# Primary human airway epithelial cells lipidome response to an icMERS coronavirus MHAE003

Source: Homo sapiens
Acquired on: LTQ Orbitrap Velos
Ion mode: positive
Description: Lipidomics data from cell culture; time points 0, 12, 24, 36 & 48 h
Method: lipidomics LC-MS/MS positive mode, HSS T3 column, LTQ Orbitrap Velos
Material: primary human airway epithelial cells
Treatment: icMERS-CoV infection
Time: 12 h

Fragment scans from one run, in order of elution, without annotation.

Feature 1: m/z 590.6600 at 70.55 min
              M/Z RelativeIntensity
===================================
          589.651                11
          590.385                 1
          590.429                 1
          590.471                 1
          590.513                 1
          590.661               100
          590.820                 1
          590.864                 1
          590.904                 1
          590.990                 1

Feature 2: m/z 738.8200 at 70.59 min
              M/Z RelativeIntensity
===================================
          326.837                10
          365.174                10
          398.800                19
          475.411                10
          478.738                34
          485.658                 9
          521.774                 8
          522.843                 9
          524.965                 8
          533.809                16
          554.429                24
          597.842                20
          606.830                15
          607.856               100
          629.932                22
          651.651                10
          654.137                19
          668.001                19
          675.465                16
          680.848                10
          682.826                42
          690.077                 7
          693.478                 8
          694.816                17
          712.114                22
          721.125                22
          721.966                48
          723.010                11

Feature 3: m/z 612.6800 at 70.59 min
              M/Z RelativeIntensity
===================================
          353.674                 5
          354.664                 9
          592.002                 5
          593.993               100
          595.035                 7

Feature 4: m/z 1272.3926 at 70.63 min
              M/Z RelativeIntensity
===================================
          369.888                 5
          452.849                11
          585.729                 5
          609.070                58
          611.778                10
          664.967               100
          666.150                 5
          669.901                 6
          710.893                 5
          821.383                 6
          994.816                 5
         1003.802                 5
         1050.244                 8
         1078.896                 5
         1132.130                 5
         1138.778                10
         1246.691                11

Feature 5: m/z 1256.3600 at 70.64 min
              M/Z RelativeIntensity
===================================
          267.787                29
          502.029                19
          577.933                49
          599.956                18
          639.383                17
          649.134                16
          653.088                58
          661.558                18
          670.015                36
          677.010                28
          679.329                19
          698.020                22
          729.670                15
          887.389                27
          900.598                36
          971.312                20
          975.774                28
         1029.275                15
         1073.400                33
         1077.629                28
         1109.526                17
         1134.705                29
         1150.073                43
         1164.639                47
         1169.203                18
         1171.047                17
         1221.970                25
         1238.448               100

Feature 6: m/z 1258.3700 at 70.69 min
              M/Z RelativeIntensity
===================================
          375.412                22
          392.854                31
          407.886                24
          603.174                18
          608.825               100
          636.801                24
          650.904                38
          652.899                37
          655.981                37
          680.970                35
          681.853                30
          683.704                37
          695.985                55
          696.981                36
          698.816                31
          735.177                41
          772.037                31
          820.796                30
          884.575                41
          912.775                22
          918.739                24
         1114.412                20
         1130.397                55
         1164.578                26
         1180.410                40
         1198.477                36
         1200.914                33
         1208.842                53

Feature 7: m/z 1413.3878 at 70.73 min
              M/Z RelativeIntensity
===================================
          460.450                22
          539.751                23
          612.013                21
          709.430                40
          724.135                41
          789.333                27
          806.089                60
          807.107                90
          808.053                56
          839.033                41
          854.960               100
          938.355                42
         1065.288                35
         1099.346                21
         1127.362                20
         1130.254                29
         1137.319                21
         1148.365                27
         1188.379                45
         1207.478                32
         1279.250                34
         1317.824                46
         1322.719                38
         1349.800                20
         1367.648                32
         1381.569                26
         1397.823                97
         1400.613                20

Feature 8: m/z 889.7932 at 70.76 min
              M/Z RelativeIntensity
===================================
          533.646                10
          550.947                13
          551.749                17
          564.751                11
          575.719                34
          577.687                10
          589.672                12
          590.801                19
          591.740                22
          592.735                10
          601.731                10
          603.801                19
          604.701                15
          607.813                16
          616.726                18
          617.751                32
          632.651                11
          633.874                18
          830.319                25
          833.239                24
          834.051                12
          843.216                16
          854.082                14
          855.123                23
          858.201                18
          871.319                56
          872.225                75
          873.062               100

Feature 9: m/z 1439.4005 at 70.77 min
              M/Z RelativeIntensity
===================================
          526.848                 6
          632.600                 5
          776.850                 5
          833.125                85
          834.097               100
          835.735                11
          837.062                11
          837.832                 5
          853.786                 7
          854.966                 8
          863.063                 5
          865.038                 5
          879.099                 7
          880.069                 9
          907.949                 6
          948.101                 7
          954.243                 6
         1023.482                 5
         1077.352                 7
         1149.001                 6
         1185.896                 5
         1274.944                 5
         1349.537                 5
         1394.128                 6
         1397.725                26
         1405.947                 9
         1423.571                14
         1428.343                13

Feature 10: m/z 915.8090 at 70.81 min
              M/Z RelativeIntensity
===================================
          591.846                 5
          602.872                 6
          603.726                 8
          615.668                 6
          616.813                 7
          617.786                 7
          629.724                 8
          630.911                 6
          633.934                 6
          642.811                 5
          643.922                 5
          644.847                 5
          710.054                 7
          803.886                 5
          816.157                 5
          818.364                 5
          840.278                 7
          854.833                 5
          856.015                10
          859.112                10
          859.993                42
          880.161                13
          881.177                11
          884.227                 5
          897.204                47
          898.165               100
          899.174                53
          900.809                 5

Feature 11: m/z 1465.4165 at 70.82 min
              M/Z RelativeIntensity
===================================
          369.680                28
          610.009                32
          616.123                41
          786.124                29
          826.888                39
          846.161                28
          859.094                46
          864.253                31
          877.765                29
          892.090                87
          904.944                33
          906.145                41
          916.402                25
          979.370                23
         1108.512                40
         1112.742                28
         1167.964                25
         1180.652                23
         1183.511                31
         1186.422                22
         1199.307                36
         1226.435                28
         1368.754                23
         1403.843                25
         1406.724                39
         1430.747                22
         1436.691                35
         1448.554               100

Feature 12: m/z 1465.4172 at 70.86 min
              M/Z RelativeIntensity
===================================
          460.847                27
          522.781                25
          604.770                26
          608.936                27
          798.932                24
          812.035                29
          822.984                20
          837.133                20
          858.556                32
          859.639                21
          878.131                24
          879.097                50
          880.064                41
          890.049                32
          891.428                24
          905.953                22
          909.944                22
         1012.306                20
         1033.892                29
         1147.251                20
         1169.269                25
         1184.307                22
         1329.432                45
         1378.364                20
         1387.829                23
         1407.509                21
         1434.356                24
         1447.769               100

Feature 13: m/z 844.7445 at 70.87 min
              M/Z RelativeIntensity
===================================
          608.841               100
          827.163                13

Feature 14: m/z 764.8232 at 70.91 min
              M/Z RelativeIntensity
===================================
           95.086                47
          106.913                44
          123.118                82
          128.090                39
          184.074               100
          211.110                32
          217.123                68
          296.964                40
          340.039                32
          376.677                44
          402.168                36
          405.769                40
          429.911                37
          441.086                44
          455.219                36
          500.753                38
          545.993                37
          570.305                34
          608.675                67
          710.183                37
          744.697                37
          746.790                73
          749.730                66

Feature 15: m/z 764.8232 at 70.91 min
              M/Z RelativeIntensity
===================================
          608.980                 7
          707.043                 4
          709.035                 7
          712.087                16
          730.045                52
          746.382                18
          747.135                63
          748.040               100
          750.061                 7

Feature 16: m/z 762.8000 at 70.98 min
              M/Z RelativeIntensity
===================================
          113.096                 7
          184.073                80
          185.077                15
          186.079                 6
          192.198                 3
          203.139                10
          262.224                 3
          525.301                 3
          649.506                 3
          650.708                 3
          744.792                 8
          762.805               100

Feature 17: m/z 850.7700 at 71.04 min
              M/Z RelativeIntensity
===================================
          548.709                 9
          549.706                21
          550.715                48
          551.719                65
          552.734                48
          553.714                51
          575.742                14
          576.730                60
          577.760                99
          578.749                84
          579.747               100
          580.767                 5
          604.789                 8
          605.860                11
          606.787                13
          607.795                16
          650.931                 4
          833.107                 8
          834.027                27

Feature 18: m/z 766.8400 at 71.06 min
              M/Z RelativeIntensity
===================================
          636.044                 7
          708.971                 4
          711.843                22
          731.080                 9
          732.029                18
          748.437                12
          749.072               100
          749.979                11

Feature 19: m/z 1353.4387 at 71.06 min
              M/Z RelativeIntensity
===================================
          692.932                13
          723.834                31
          724.901                21
          741.747                22
          742.832                16
          748.700                18
          749.848                22
          750.918                26
          751.853                40
          765.914                15
          767.071                39
          768.017                25
          768.869                41
          777.242                14
          779.045                36
          791.888                28
          792.985                88
          794.029                36
          795.004                99
          945.162                15
         1087.142                16
         1102.181                15
         1292.698                16
         1293.599                36
         1318.291                19
         1335.547               100
         1336.259                43
         1337.802                25

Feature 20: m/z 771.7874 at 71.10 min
              M/Z RelativeIntensity
===================================
          421.484                 6
          477.690                 7
          491.686                 6
          505.758                 6
          519.674                 5
          533.646                 6
          547.718                 7
          561.724                 7
          575.823                 6
          589.766                 7
          603.795                 7
          617.895                 6
          631.817                 8
          645.915                 8
          673.826                 5
          687.927                 7
          702.011                 4
          713.912                 8
          715.919                 8
          735.973                11
          753.011                 9
          753.997               100
          755.031                 4

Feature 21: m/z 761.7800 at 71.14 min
              M/Z RelativeIntensity
===================================
          155.118                 4
          184.073               100
          185.077                12

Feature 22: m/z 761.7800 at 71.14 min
              M/Z RelativeIntensity
===================================
          184.139                41
          185.125                 9
          407.441                 6
          438.672                 5
          480.796                 5
          505.561                 5
          606.953                 9
          620.790                 5
          630.881                11
          632.017                 5
          648.952                29
          688.086                 5
          689.049                 6
          699.939                 5
          701.963                 7
          703.179                 8
          704.050                 5
          705.164                 6
          705.903                12
          717.013                 7
          726.083                 8
          727.063                 6
          728.183                 7
          730.166                22
          734.048                 6
          743.083                28
          744.045               100
          745.053                29

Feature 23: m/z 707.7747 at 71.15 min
              M/Z RelativeIntensity
===================================
          170.931                 5
          184.197                 5
          301.329                 5
          351.655                 5
          577.957                17
          595.968                 5
          608.897                 8
          609.921                 5
          618.960                 9
          620.036                 9
          622.973                 8
          647.722                20
          649.126                 6
          651.067                 7
          651.964                16
          653.040                 5
          672.069                 7
          673.086                10
          680.135                 6
          688.986                62
          689.977               100
          691.000                80

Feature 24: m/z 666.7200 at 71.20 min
              M/Z RelativeIntensity
===================================
          120.048                 4
          272.298                 5
          311.295                 8
          338.379                13
          339.380                13
          352.394                33
          353.397                43
          354.399                11
          356.389                64
          357.392               100
          358.396                27
          360.271                 4
          361.387                 4
          647.724                16
          648.732                12

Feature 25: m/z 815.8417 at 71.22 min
              M/Z RelativeIntensity
===================================
          184.123                15
          559.696                 5
          561.840                 6
          610.005                10
          756.044                 5
          757.998                12
          759.957                40
          780.064                15
          784.117                 9
          797.288                 5
          798.112               100
          799.176                 4
          799.885                 5

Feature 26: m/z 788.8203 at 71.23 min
              M/Z RelativeIntensity
===================================
           95.086                 4
           97.101                 5
          109.101                 5
          184.073               100
          185.077                 9
          243.175                14
          771.819                 6

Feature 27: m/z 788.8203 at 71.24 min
              M/Z RelativeIntensity
===================================
          521.625                 5
          535.721                15
          561.836                11
          677.022                 6
          730.912                 6
          733.021                 7
          734.042                 6
          754.073                 7
          771.049                43
          772.059               100
          773.037                24

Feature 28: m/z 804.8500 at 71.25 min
              M/Z RelativeIntensity
===================================
          267.299                66
          268.013                 4
          510.778                 4
          520.727                 4
          538.763               100
          566.880                 9
          787.086                40
          787.964                 6

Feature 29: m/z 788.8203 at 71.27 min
              M/Z RelativeIntensity
===================================
          184.143                 8
          552.878                11
          603.833                 8
          733.036                 9
          753.093                10
          754.011                 6
          757.167                 4
          770.101                21
          771.086               100
          772.078                31

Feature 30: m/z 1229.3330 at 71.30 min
              M/Z RelativeIntensity
===================================
          595.000                 9
          608.770                80
          609.924                63
          620.889               100
          621.912                85
          624.077                14
          624.836                54
          625.790                13
          626.747                21
          638.810                13
          641.784                 9
          644.702                 7
          652.711                63
          653.773                 9
          667.782                30
          668.806                29
          669.736                 9
          680.828                76
          681.906                 7
          764.729                12
         1027.284                 6
         1117.476                 6
         1125.490                 7
         1141.445                 6
         1169.764                 8
         1211.475                33
         1212.465                12
         1217.495                 9

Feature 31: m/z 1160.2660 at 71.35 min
              M/Z RelativeIntensity
===================================
          296.331                31
          352.394                11
          534.597                 6
          552.607                95
          580.636                 6
          590.660                 8
          608.669               100

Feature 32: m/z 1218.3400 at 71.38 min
              M/Z RelativeIntensity
===================================
          608.670                50
          609.674               100
          610.677                52

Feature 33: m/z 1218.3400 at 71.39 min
              M/Z RelativeIntensity
===================================
          608.906                50
          609.887               100
          610.878                52

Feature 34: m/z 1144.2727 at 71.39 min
              M/Z RelativeIntensity
===================================
          262.020                13
          311.712                12
          387.192                38
          515.809                25
          568.819                15
          583.733                33
          645.974                18
          672.546                33
          682.017                15
          689.597                13
          726.085                29
          747.928                36
          838.589                11
          876.288                26
          891.888                28
          892.771                13
          901.859                17
          926.113                18
          954.233                15
          958.100                21
         1010.426                23
         1024.374                22
         1042.331                18
         1060.622                16
         1071.053                19
         1085.399                11
         1100.230                25
         1126.456               100

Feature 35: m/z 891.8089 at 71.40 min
              M/Z RelativeIntensity
===================================
          535.718                 8
          553.758                17
          565.729                 7
          566.775                11
          571.761                 8
          576.814                11
          577.848                31
          578.859                13
          579.824                 9
          590.883                16
          591.852                15
          592.826                24
          593.759                14
          594.880                11
          603.869                23
          604.932                14
          606.963                12
          607.882                 8
          609.770                 8
          617.835                18
          618.787                17
          619.901                 8
          835.975                31
          845.224                10
          857.077                 7
          873.163                46
          874.151               100
          875.113                62

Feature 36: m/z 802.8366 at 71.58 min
              M/Z RelativeIntensity
===================================
          492.750                 4
          518.709                 6
          522.823                 6
          534.893                 8
          536.888                20
          546.935                 5
          574.934                 5
          576.843                 5
          606.944                 6
          608.952                35
          660.077                10
          729.040                 5
          743.054                 6
          745.122                 8
          746.930                87
          757.108                 6
          767.157                 5
          768.165                15
          771.145                18
          785.073               100
          786.098                45

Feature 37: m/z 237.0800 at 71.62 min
              M/Z RelativeIntensity
===================================
          116.968                43
          134.979                 5
          195.036               100
          237.083                13

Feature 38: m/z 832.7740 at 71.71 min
              M/Z RelativeIntensity
===================================
           96.896                20
          184.074                87
          193.987                20
          234.057                23
          318.879                21
          399.162                25
          411.317                27
          457.260                31
          484.056                26
          524.395                27
          600.465                24
          677.875                24
          698.812                30
          767.755                19
          814.875               100

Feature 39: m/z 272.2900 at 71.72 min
              M/Z RelativeIntensity
===================================
           76.109                 6
          134.909                 5
          212.170                22
          255.131               100

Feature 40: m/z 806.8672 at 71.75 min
              M/Z RelativeIntensity
===================================
          217.234                 8
          420.662                 5
          507.682                 8
          523.602                 6
          534.821                 6
          537.700                 8
          538.759                 6
          549.771                11
          550.701                 7
          559.888                 5
          593.065                 5
          619.055                 5
          640.977                14
          653.060                 7
          689.910                 5
          745.976                 5
          748.851                 5
          750.916                21
          751.951                17
          754.150                13
          761.178                 6
          771.030                13
          772.106                53
          775.037                 6
          787.989                 5
          789.117                88
          790.066               100
          792.104                14

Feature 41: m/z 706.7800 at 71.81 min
              M/Z RelativeIntensity
===================================
          184.131                 5
          646.900                 4
          671.905                 5
          688.088                12
          689.061                57
          689.947               100

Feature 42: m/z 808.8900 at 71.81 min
              M/Z RelativeIntensity
===================================
          100.010                40
          108.987                48
          135.080                48
          164.980                38
          175.059                42
          277.994                45
          356.994                48
          384.332                45
          398.836                42
          556.816                46
          578.029                46
          610.768                43
          621.051                47
          790.800               100
          792.604                45

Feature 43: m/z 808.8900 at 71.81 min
              M/Z RelativeIntensity
===================================
          752.564                 6
          753.886                14
          773.147                 5
          774.133                12
          790.222                 5
          791.060               100
          792.087                 7

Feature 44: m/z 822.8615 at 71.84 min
              M/Z RelativeIntensity
===================================
          500.717                 5
          523.663                36
          539.771                 7
          542.731                 6
          549.707                34
          551.690                22
          577.753                27
          622.930                 5
          650.739                 5
          680.871                 5
          734.929                 9
          740.039                 9
          754.141                 6
          758.039                18
          763.041                 7
          764.997                46
          766.023                46
          766.962                24
          767.631                 5
          770.068                20
          772.038                 7
          777.085                 7
          778.929                 8
          788.139                11
          804.338                12
          805.037               100
          806.008                62
          808.048                12

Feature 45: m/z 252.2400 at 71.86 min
              M/Z RelativeIntensity
===================================
          153.187               100
          153.897                12

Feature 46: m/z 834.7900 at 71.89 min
              M/Z RelativeIntensity
===================================
          510.701                14
          511.774                11
          535.741                12
          539.832                10
          549.799                14
          550.827                12
          561.763                15
          563.703                33
          566.205                 5
          566.877                19
          567.848                21
          568.809                 9
          576.732                 9
          577.798                 7
          578.671                 6
          589.736                14
          668.959                 9
          778.348                 6
          789.091                 6
          799.125                12
          803.070                 9
          816.183                22
          817.093               100
          817.998                58
          819.985                11

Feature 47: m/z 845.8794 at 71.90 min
              M/Z RelativeIntensity
===================================
          184.198                 4
          561.877                10
          576.807                 4
          608.905                20
          609.871               100
          660.936                 9
          786.103                 6
          788.160                 5
          789.270                 6
          790.074                23
          810.180                 8
          814.068                 6
          818.146                 5
          828.022                89
          829.057                16

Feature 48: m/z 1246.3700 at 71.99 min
              M/Z RelativeIntensity
===================================
          608.671                52
          609.674                96
          610.678                45
          636.702                47
          637.706               100
          638.709                55

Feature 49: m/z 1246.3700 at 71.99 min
              M/Z RelativeIntensity
===================================
          608.917                51
          609.884                95
          610.878                41
          636.955                53
          637.928               100
          638.898                48

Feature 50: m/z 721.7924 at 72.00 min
              M/Z RelativeIntensity
===================================
          636.910                11
          662.001                15
          665.864                13
          703.037                75
          704.013               100
          704.951                93

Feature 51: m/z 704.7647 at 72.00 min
              M/Z RelativeIntensity
===================================
          184.212                 5
          436.690                 5
          630.817                 7
          646.840                 8
          648.922                 5
          659.083                 5
          669.039                 6
          669.994                10
          685.995                20
          686.980                82
          687.963               100
          690.012                 6
